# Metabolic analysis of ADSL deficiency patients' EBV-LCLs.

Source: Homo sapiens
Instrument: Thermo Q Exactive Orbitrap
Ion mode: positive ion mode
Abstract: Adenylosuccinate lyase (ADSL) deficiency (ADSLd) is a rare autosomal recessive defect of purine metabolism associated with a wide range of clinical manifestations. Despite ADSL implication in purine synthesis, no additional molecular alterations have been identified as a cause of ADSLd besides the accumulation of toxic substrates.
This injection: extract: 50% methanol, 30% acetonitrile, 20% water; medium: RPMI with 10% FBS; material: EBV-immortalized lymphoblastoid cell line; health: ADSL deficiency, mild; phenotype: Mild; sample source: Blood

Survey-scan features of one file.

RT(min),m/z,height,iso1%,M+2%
11.95,348.990,1.4e5,-,-
11.97,218.125,2.7e5,-,-
11.97,309.204,1.8e5,-,-
11.97,232.140,1.7e5,-,-
11.97,170.129,1.4e5,-,-
11.97,110.060,1.2e5,-,-
11.97,295.150,1.1e5,-,-
11.97,220.004,9.9e4,-,-
11.99,261.121,4.2e5,-,-
11.99,164.008,4.2e5,-,-
11.99,164.930,3.4e5,-,-
11.99,335.074,3.1e5,-,-
11.99,198.124,1.4e5,-,-
11.99,360.047,9.8e4,-,-
11.99,231.134,8.4e4,-,-
12.01,559.158,2.6e5,-,-
12.01,283.967,1.6e5,-,-
12.01,205.035,1.2e5,-,-
12.01,610.183,1.2e5,-,-
12.01,358.050,1.1e5,-,-
12.01,382.865,1.0e5,-,-
12.01,520.332,9.2e4,-,-
12.01,432.068,8.2e4,-,-
12.04,212.087,3.8e5,-,-
12.04,212.085,3.7e5,-,-
12.04,132.066,2.2e5,-,-
12.04,139.050,1.9e5,-,-
12.04,212.065,1.8e5,-,-
12.04,212.109,1.3e5,-,-
12.04,184.065,1.1e5,-,-
12.04,118.061,1.1e5,-,-
12.04,133.061,9.5e4,-,-
12.04,306.181,8.5e4,-,-
12.04,258.110,8.4e4,-,-
12.04,168.069,8.1e4,-,-
12.06,639.124,7.2e5,18,-
12.06,450.019,4.6e5,-,-
12.06,212.128,2.2e5,-,-
12.06,228.123,1.4e5,-,-
12.06,506.014,1.4e5,-,-
